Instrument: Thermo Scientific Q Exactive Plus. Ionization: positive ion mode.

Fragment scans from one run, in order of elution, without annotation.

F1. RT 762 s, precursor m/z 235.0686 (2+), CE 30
mass/charge	90.9476	91.0541	105.0698	107.0854	108.0887	109.0647	119.0854	132.9581	133.0646	135.0802	136.0837	144.9581	162.9688	207.0103	209.0262	225.0207	248.0369	249.0203
Rel. Int.	5	6	6	89	6	4	7	4	5	100	9	11	6	21	8	24	5	13

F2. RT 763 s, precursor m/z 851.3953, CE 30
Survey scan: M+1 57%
mass/charge	89.0596	437.1926	438.1961
Rel. Int.	1	100	12

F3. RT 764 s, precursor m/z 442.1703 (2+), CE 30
mass/charge	69.0339	107.0854	119.0853	120.0886	135.0802	144.9580	200.9841	207.0103	225.0206	241.0611	241.5627	249.0204	281.1379	308.0978	335.0573	347.0419	353.0679	469.1299
Rel. Int.	9	20	100	8	70	8	7	11	13	44	9	7	9	18	10	7	8	10

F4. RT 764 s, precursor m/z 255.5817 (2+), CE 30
mass/charge	91.0541	105.0698	107.0854	108.0887	119.0854	135.0802	136.0836	144.9581	162.9688	200.9841	207.0102	209.0263	225.0207	248.0371	249.0204	261.0208	263.0365	267.0313
Rel. Int.	3	3	56	4	7	100	9	8	4	5	16	4	16	3	12	3	3	4

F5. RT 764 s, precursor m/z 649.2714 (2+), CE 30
mass/charge	101.0597	107.0855	110.0361	117.0909	119.0854	133.0859	135.0803	149.0233	193.0494	206.0575	207.0104	225.0208	308.0985	375.1347	415.2109	469.1307	487.1425	883.3352
Rel. Int.	19	8	11	7	100	17	33	8	12	12	7	11	15	9	8	13	7	16

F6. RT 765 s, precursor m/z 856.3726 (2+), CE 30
mass/charge	119.0855	133.0858	135.0804	149.0235	177.1121	184.0443	193.0495	206.0574	237.0758	281.1024	302.0781	375.1344	385.0917	398.0999	415.2116	469.1310	883.3351	884.3420
Rel. Int.	100	43	26	38	17	16	67	25	24	10	17	13	19	18	21	17	36	15

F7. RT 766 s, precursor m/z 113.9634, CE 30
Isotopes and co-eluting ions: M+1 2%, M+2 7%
mass/charge	55.4171	70.5149	72.0520	89.8854
Rel. Int.	81	100	88	92

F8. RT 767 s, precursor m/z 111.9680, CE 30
mass/charge	52.0067	53.0623	55.9338	57.0821	68.0372	73.9998	76.0946	81.1155	82.0905	83.8895	89.0086	90.1215	101.9429	102.9187	102.9523	109.1504
Rel. Int.	82	70	81	72	93	70	77	89	76	100	77	80	71	87	76	94

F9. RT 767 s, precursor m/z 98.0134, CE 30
mass/charge	55.9350	56.9428	57.9355	72.9376	81.0701	87.0041	90.9474	96.0094
Rel. Int.	17	60	43	100	9	54	29	8

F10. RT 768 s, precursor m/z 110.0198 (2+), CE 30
mass/charge	60.9965	61.6321	68.7794	68.7828	72.0361	78.3735	85.6700	92.8829	94.0443	97.4248	134.1286
Rel. Int.	46	44	75	87	40	46	44	47	43	100	49

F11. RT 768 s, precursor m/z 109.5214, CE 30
mass/charge	60.5974	88.3737	97.4203	97.4273
Rel. Int.	27	31	100	79

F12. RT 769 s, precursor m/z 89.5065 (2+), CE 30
mass/charge	55.9349	72.9375	75.4963	77.9989	87.0040	87.5056	88.0041	89.5066	96.0092	97.0094	98.5119	108.9582	110.0199	113.9635	114.9656	115.9639	131.9740	154.9900
Rel. Int.	5	26	3	6	69	4	3	2	8	2	19	10	3	100	2	5	50	15

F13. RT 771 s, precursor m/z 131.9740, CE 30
mass/charge	53.8999	78.9335	88.0043	89.0018	97.0095	98.0075	111.0201	115.9639
Rel. Int.	13	12	100	29	87	16	20	22

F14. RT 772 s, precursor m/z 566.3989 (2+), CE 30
mass/charge	87.0442	89.0597	101.0597	110.0362	115.0751	117.0909	133.0859	175.1330	177.1120	193.0495	206.0572	233.1752	459.2808	708.4689	766.5132	824.5590	882.5942	940.6296
Rel. Int.	36	66	23	16	10	100	39	32	18	12	18	11	11	11	14	22	20	9

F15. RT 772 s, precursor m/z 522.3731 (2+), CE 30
mass/charge	87.0441	89.0596	99.0804	101.0597	115.0752	117.0908	118.0941	133.0857	175.1329	177.1119	233.1748	265.2717	371.2260	678.4629	736.5043	794.5502	795.5457	852.5942
Rel. Int.	16	30	7	12	9	100	7	20	30	11	11	7	6	11	23	21	8	12

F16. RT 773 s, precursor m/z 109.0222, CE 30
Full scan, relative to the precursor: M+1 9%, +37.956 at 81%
mass/charge	51.1467	52.3070	61.3220	67.9907	86.9077	97.4258
Rel. Int.	14	15	15	100	14	47

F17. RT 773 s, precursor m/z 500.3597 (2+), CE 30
mass/charge	87.0441	89.0597	99.0804	101.0597	115.0754	117.0908	118.0942	133.0857	175.1326	177.1121	193.0499	233.1742	327.2003	634.4402	692.4764	750.5221	751.5228	808.5607
Rel. Int.	19	31	8	10	10	100	6	23	35	7	6	14	10	10	18	23	8	15

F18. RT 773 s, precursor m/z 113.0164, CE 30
mass/charge	68.0308	76.3468	97.4233
Rel. Int.	100	18	58

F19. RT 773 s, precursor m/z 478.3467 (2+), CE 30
mass/charge	87.0441	88.0394	89.0597	99.0804	101.0596	115.0756	117.0908	133.0857	165.0911	175.1326	177.1118	233.1734	283.1747	590.4088	648.4533	706.4902	707.4932	764.5408
Rel. Int.	16	6	26	8	10	7	100	15	8	34	7	13	8	7	17	20	8	15

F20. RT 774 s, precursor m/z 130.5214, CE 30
mass/charge	67.9219	83.9991	87.0044	88.0043
Rel. Int.	100	15	23	22

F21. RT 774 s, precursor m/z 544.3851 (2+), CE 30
mass/charge	87.0441	89.0597	101.0595	102.0629	103.0638	110.0360	115.0752	117.0909	133.0858	149.0236	175.1328	177.1115	193.0485	233.1742	237.0749	527.3664	780.5309	838.5703
Rel. Int.	32	43	100	18	9	9	11	85	35	9	29	18	16	11	12	10	12	13

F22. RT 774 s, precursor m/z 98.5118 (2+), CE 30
mass/charge	52.6272	55.2749	56.9355	56.9428	57.9354	67.9470	72.9375	79.0542	81.0701	87.0041	88.0044	90.9476	96.0095	98.5119	113.9637	115.9643	116.9720	131.9743
Rel. Int.	8	8	8	56	84	54	100	9	24	55	12	21	9	17	54	13	10	14

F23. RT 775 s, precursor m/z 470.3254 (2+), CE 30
mass/charge	67.0547	79.0545	81.0701	85.0285	91.0542	93.0698	95.0855	101.0597	105.0698	107.0854	117.0699	117.0909	119.0854	129.0697	131.0854	144.1019	183.0653	470.3262
Rel. Int.	10	7	9	96	8	7	7	7	5	3	5	6	4	3	5	3	3	100

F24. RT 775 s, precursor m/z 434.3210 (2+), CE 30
mass/charge	87.0441	89.0598	98.9841	99.0802	115.0755	117.0908	119.0854	120.0887	133.0861	135.0803	175.1327	195.1224	233.1747	291.2165	417.2169	417.2967	618.4408	676.4816
Rel. Int.	11	14	8	8	8	100	28	20	7	7	32	13	12	7	8	8	12	15

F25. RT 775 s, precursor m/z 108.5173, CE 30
mass/charge	50.3106	68.3769	97.4216	97.4274	100.2151	104.3941
Rel. Int.	23	100	36	36	21	21

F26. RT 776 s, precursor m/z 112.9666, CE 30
mass/charge	50.1241	58.2068	58.5083	64.3346	66.1604	70.9642	85.1189	88.2175	97.4236
Rel. Int.	13	12	12	13	14	14	14	15	100

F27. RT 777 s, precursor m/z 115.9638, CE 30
mass/charge	57.3255	69.1773	81.5170	97.4260	101.1942	112.3440
Rel. Int.	21	21	25	100	20	26

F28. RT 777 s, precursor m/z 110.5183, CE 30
mass/charge	60.7768	63.2329	68.2680	68.2718	79.2003	87.9366	97.4209	97.4265	100.0328
Rel. Int.	37	39	100	87	38	38	49	75	33

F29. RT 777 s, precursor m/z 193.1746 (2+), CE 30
mass/charge	57.0705	69.0704	71.0859	84.0809	85.0840	85.1012	86.0782	86.0966	135.0438	149.0236	154.1224	170.1720	170.6736	190.6856	227.2109	241.2269	269.2589	283.2750
Rel. Int.	28	2	13	100	5	4	2	10	5	5	3	83	19	5	2	2	2	2

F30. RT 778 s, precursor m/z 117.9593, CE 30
mass/charge	68.4798	93.0038	97.4260
Rel. Int.	100	25	48

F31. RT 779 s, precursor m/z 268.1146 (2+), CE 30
mass/charge	57.0704	67.0547	69.0703	71.0858	81.0699	83.0857	85.1013	95.0854	97.4263	109.1011	113.9634	123.1169	188.9249	213.9562	226.9398	244.9503	269.9815	451.1543
Rel. Int.	33	20	28	48	40	15	23	35	24	32	16	15	22	100	46	18	45	18

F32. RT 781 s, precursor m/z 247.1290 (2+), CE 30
mass/charge	81.0700	83.0857	93.0696	95.0853	105.0697	107.0852	109.1012	119.0853	121.1009	135.1167	147.1168	149.1327	161.1324	187.1476	194.5817	226.8933	235.6210	247.1295
Rel. Int.	100	86	60	82	48	54	47	58	44	50	48	47	58	38	46	39	92	57

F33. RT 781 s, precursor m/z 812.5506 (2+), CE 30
mass/charge	117.0910	133.0857	149.0233	175.1327	177.1122	184.0444	193.0493	206.0574	237.0750	302.0787	357.2786	358.2818	385.0922	411.1978	429.1182	429.2066	447.2189	552.5342
Rel. Int.	19	41	29	14	18	12	42	24	17	19	100	33	13	32	13	17	16	34

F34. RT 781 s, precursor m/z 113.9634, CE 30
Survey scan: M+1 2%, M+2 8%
mass/charge	53.3483	66.6155	69.4247	85.9155	94.7552	110.4942
Rel. Int.	96	93	100	87	99	99

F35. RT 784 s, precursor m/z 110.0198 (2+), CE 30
mass/charge	51.9742	61.7134	81.9685	89.5314	120.8370	132.9157	161.3190
Rel. Int.	74	79	83	88	95	83	100

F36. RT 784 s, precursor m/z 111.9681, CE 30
mass/charge	53.1071	54.4098	57.4302	66.4630	68.0621	86.3280	97.4249	98.3869
Rel. Int.	17	21	16	17	100	16	73	18

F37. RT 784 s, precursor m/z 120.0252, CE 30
mass/charge	92.7731
Rel. Int.	100

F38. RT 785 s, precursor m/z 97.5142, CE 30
mass/charge	55.9349	56.9427	57.9354	69.0336	70.0654	72.9375	81.0699	87.0040	90.9475	96.0092
Rel. Int.	42	51	8	4	5	100	3	25	38	7

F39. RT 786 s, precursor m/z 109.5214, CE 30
mass/charge	50.1863	53.6642	54.2895	55.4840	68.0216	71.8432	89.7057	97.4248	100.7399
Rel. Int.	22	23	22	23	100	23	26	99	22

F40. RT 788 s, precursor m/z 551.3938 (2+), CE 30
mass/charge	87.0441	89.0596	101.0595	115.0751	117.0908	133.0856	175.1327	177.1120	193.0491	233.1754	237.0751	678.4590	736.5060	737.5027	794.5472	795.5464	852.5877	910.6224
Rel. Int.	23	32	16	10	100	25	40	11	9	11	9	7	19	6	20	7	19	9

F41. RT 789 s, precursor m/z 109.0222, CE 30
mass/charge	53.4919	54.0308	68.7812	97.4226
Rel. Int.	32	33	100	64

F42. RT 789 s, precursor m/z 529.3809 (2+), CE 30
mass/charge	87.0440	89.0597	99.0805	101.0595	101.0960	115.0751	117.0908	118.0941	133.0856	175.1327	177.1117	233.1747	256.2629	634.4341	692.4796	750.5192	808.5634	866.5991
Rel. Int.	27	35	7	14	6	12	100	6	24	42	7	15	11	7	11	22	22	12

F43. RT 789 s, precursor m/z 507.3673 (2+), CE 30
mass/charge	87.0441	89.0596	99.0801	101.0595	115.0753	117.0908	133.0859	175.1326	177.1118	233.1747	283.1753	507.3689	648.4500	706.4945	707.4967	764.5344	765.5411	822.5796
Rel. Int.	21	25	7	5	9	100	15	36	5	10	8	5	8	20	6	20	9	12

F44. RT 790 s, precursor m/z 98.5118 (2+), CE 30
mass/charge	53.4038	55.9350	56.9428	57.9353	68.0161	71.9297	72.9375	79.0551	81.0700	87.0041	88.0043	90.9477	113.9635	115.9634	116.9718	131.9739
Rel. Int.	8	14	58	100	47	11	100	8	28	41	7	31	49	10	16	19

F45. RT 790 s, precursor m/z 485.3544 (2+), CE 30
mass/charge	68.2269	87.0440	89.0597	99.0803	101.0596	115.0752	117.0908	133.0858	175.1327	233.1749	239.1489	291.2153	313.2739	604.4271	662.4682	720.5123	721.5131	778.5549
Rel. Int.	7	22	20	8	7	11	100	18	37	15	8	7	6	6	15	16	5	9

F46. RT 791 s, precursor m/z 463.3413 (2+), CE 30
mass/charge	69.0703	81.0698	87.0441	89.0597	99.0804	101.0599	115.0751	117.0909	133.0859	175.1329	195.1222	233.1743	291.2168	446.3146	463.3415	618.4400	676.4839	734.5266
Rel. Int.	5	6	18	18	5	5	10	100	7	35	6	16	8	6	6	9	19	10

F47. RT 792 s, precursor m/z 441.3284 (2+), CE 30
mass/charge	68.1493	87.0441	89.0599	95.0856	99.0805	109.1010	115.0752	117.0909	118.0943	133.0857	151.0755	165.0913	175.1328	205.1221	233.1743	574.4130	632.4556	690.4974
Rel. Int.	12	16	15	11	7	9	9	100	7	7	12	20	44	7	13	9	14	11

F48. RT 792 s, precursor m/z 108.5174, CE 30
mass/charge	51.3764	53.4159	57.2930	64.6579	65.4378	68.2932
Rel. Int.	93	87	87	100	85	89

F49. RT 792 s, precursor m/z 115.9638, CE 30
mass/charge	51.2335	54.9299	64.8166	66.1553	68.5702	97.4226	100.8659
Rel. Int.	34	33	32	32	64	100	33

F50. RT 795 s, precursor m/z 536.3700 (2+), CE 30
mass/charge	87.0442	89.0597	97.4253	101.0596	102.0629	110.0364	115.0754	117.0910	133.0858	175.1322	177.1118	193.0487	299.0612	473.2735	664.4431	722.4866	780.5316	838.5683
Rel. Int.	5	16	5	100	3	3	3	15	8	5	3	2	5	4	3	4	6	3

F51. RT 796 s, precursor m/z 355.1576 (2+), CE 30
mass/charge	57.0705	59.0497	61.0290	71.0861	85.0285	85.1012	95.0853	97.0284	103.0753	104.0785	109.1010	143.0315	213.1847	308.9004	309.0264	313.2737	331.9159	471.0776
Rel. Int.	30	22	14	23	19	19	24	14	100	28	16	30	39	28	30	15	18	14

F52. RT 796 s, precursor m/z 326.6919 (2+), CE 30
mass/charge	68.5602	81.0702	89.0599	93.0699	95.0857	97.4240	98.9841	107.0854	109.1011	113.9637	121.1009	131.9743	154.9902	174.9925	219.8755	251.0000	259.8939	277.9042
Rel. Int.	15	11	10	10	21	11	100	15	22	93	15	50	79	27	10	11	14	18

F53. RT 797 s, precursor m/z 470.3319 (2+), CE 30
mass/charge	81.0700	89.0597	101.0596	102.0631	109.1012	117.0909	133.0857	151.0753	175.1327	191.1062	203.1065	233.1751	409.3110	590.4092	648.4554	649.4526	706.4921	822.5755
Rel. Int.	2	7	100	4	3	11	4	6	5	3	4	3	5	3	6	2	6	2

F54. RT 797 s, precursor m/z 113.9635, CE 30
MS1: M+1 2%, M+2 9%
mass/charge	73.2881	77.5437	103.7874
Rel. Int.	83	100	83

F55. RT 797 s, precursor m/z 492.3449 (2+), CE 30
mass/charge	68.7787	87.0440	89.0597	97.4237	101.0596	101.0963	102.0631	110.0360	115.0753	117.0910	133.0860	175.1324	177.1122	233.1745	576.3997	634.4346	692.4789	750.5132
Rel. Int.	3	3	11	4	100	2	3	2	3	16	7	6	2	2	3	4	5	3

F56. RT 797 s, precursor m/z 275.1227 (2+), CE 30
mass/charge	57.0705	67.0547	67.9070	71.0859	81.0701	83.0857	85.1012	88.0756	95.0854	106.0862	122.0811	188.9241	195.9452	213.9562	226.9401	244.9510	269.9821	465.1709
Rel. Int.	40	13	13	32	14	13	19	16	25	12	15	18	13	100	48	16	50	21

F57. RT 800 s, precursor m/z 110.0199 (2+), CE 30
mass/charge	69.4434	97.4254	168.9689	179.8230	196.2662
Rel. Int.	71	100	51	51	59

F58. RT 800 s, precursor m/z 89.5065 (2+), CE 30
mass/charge	55.9350	72.9375	75.4964	77.9990	87.0041	87.5054	88.0042	89.5067	96.0092	97.0094	98.5119	108.9582	110.0199	113.9636	115.9639	116.9717	131.9741	154.9901
Rel. Int.	5	26	4	5	72	3	4	3	11	3	21	11	3	100	7	3	56	15

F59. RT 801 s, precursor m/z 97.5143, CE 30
mass/charge	55.0549	55.9350	56.9428	57.9354	69.0450	72.9375	87.0040	90.9477	96.0095
Rel. Int.	12	47	65	7	5	100	20	38	7

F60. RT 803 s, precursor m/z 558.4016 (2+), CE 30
mass/charge	87.0440	89.0596	99.0804	101.0597	115.0752	117.0908	133.0856	175.1326	177.1122	233.1748	327.2011	692.4742	750.5192	808.5599	809.5657	866.6043	867.6044	924.6462
Rel. Int.	28	28	5	8	11	100	22	38	5	14	6	6	15	18	6	15	5	9

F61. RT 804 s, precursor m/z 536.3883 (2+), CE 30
mass/charge	87.0441	89.0597	99.0805	101.0596	115.0751	117.0909	133.0857	175.1328	233.1749	283.1749	291.2159	648.4501	706.4943	764.5347	765.5439	822.5769	823.5762	880.6162
Rel. Int.	20	23	7	8	12	100	15	44	16	7	6	7	15	25	7	20	7	11

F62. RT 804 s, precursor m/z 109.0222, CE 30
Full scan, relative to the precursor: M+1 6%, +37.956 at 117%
mass/charge	67.4977	82.7887	83.5788	85.5458	101.3805
Rel. Int.	77	81	81	74	100

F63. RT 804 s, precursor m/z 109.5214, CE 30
mass/charge	68.7802	68.7838	70.5095	77.2789	97.4239
Rel. Int.	100	93	49	44	97

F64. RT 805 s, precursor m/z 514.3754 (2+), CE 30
mass/charge	87.0441	89.0597	97.4247	99.0802	101.0597	115.0751	117.0909	118.0941	133.0857	175.1328	233.1745	239.1478	291.2162	662.4661	720.5070	778.5532	836.5947	837.5927
Rel. Int.	18	22	7	7	7	11	100	6	18	36	14	7	6	10	15	15	10	5

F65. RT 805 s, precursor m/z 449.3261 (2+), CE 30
mass/charge	71.0860	73.0287	80.0547	85.1012	87.0441	89.0597	102.0674	124.0804	133.0857	177.1120	199.1247	221.1384	243.1512	362.2221	362.7239	370.7357	371.2355	740.4659
Rel. Int.	24	10	9	25	12	100	9	6	55	20	9	17	7	70	24	20	7	10

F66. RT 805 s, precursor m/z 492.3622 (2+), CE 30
mass/charge	87.0440	89.0597	99.0802	115.0752	117.0908	118.0943	133.0855	165.0909	175.1327	177.1120	195.1223	233.1740	618.4380	676.4850	734.5215	735.5301	792.5648	793.5640
Rel. Int.	25	20	6	10	100	6	10	5	42	7	6	18	6	15	19	5	10	6

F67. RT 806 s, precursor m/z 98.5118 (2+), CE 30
mass/charge	55.9350	56.9428	57.9354	63.1057	72.9375	73.9383	79.0546	81.0701	87.0042	88.0044	90.9474	98.5117	108.9582	113.9636	115.9641	116.9724	131.9742	143.2809
Rel. Int.	16	51	87	5	100	8	7	24	23	7	30	5	5	37	8	12	15	5

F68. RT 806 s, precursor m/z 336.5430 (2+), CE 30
mass/charge	149.0232	153.9879	175.9827	176.0007	184.9878	185.0060	193.0493	197.9958	198.4976	207.0011	249.5279	250.0092	272.0033	272.5049	294.0170	294.5182	323.5356	324.0377
Rel. Int.	11	7	24	23	10	9	8	58	11	8	9	15	100	28	29	7	30	8

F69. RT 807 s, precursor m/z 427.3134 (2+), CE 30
mass/charge	71.0859	73.0288	80.0546	85.0285	85.1012	87.0440	89.0596	102.0674	133.0857	149.0960	177.1119	199.1253	221.1382	324.3267	340.2089	340.7109	348.7219	696.4366
Rel. Int.	28	9	8	10	28	11	100	7	55	11	20	7	12	7	71	24	14	11

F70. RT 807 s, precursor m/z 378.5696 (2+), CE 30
mass/charge	67.8828	105.0333	132.0201	136.0151	149.0233	162.0311	184.0440	193.0496	198.4978	272.0030	272.5045	273.0047	282.0293	324.5370	331.5436	337.5433	346.5475	355.5526
Rel. Int.	41	93	34	30	45	50	93	47	38	33	100	85	67	37	33	70	36	30

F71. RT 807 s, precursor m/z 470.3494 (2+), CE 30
mass/charge	67.8431	87.0441	89.0597	97.4237	99.0804	115.0750	117.0908	118.0945	133.0858	151.0958	175.1328	233.1744	291.2157	299.2575	632.4611	690.4981	691.4987	748.5414
Rel. Int.	11	22	23	11	10	9	100	6	16	6	38	20	9	7	11	18	6	10

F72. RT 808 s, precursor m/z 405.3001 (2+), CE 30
mass/charge	57.0705	71.0860	73.0288	80.0547	85.1013	87.0440	89.0597	102.0674	124.0806	133.0858	177.1120	199.1250	221.1378	243.1512	318.1963	318.6978	635.3805	652.4102
Rel. Int.	30	38	7	11	39	11	100	8	6	63	22	9	12	6	100	30	9	17

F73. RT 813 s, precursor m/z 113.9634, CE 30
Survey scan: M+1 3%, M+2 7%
mass/charge	50.2179	57.3934	82.5369	96.3634	97.4239
Rel. Int.	76	73	100	84	100

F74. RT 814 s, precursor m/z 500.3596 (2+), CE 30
mass/charge	71.0860	73.0289	80.0546	85.1013	87.0441	89.0597	97.4222	101.0596	102.0678	117.0908	124.0803	133.0858	177.1120	199.1247	221.1386	243.1507	413.2545	421.7690
Rel. Int.	25	24	15	25	27	100	10	28	15	15	11	56	31	12	16	10	9	13
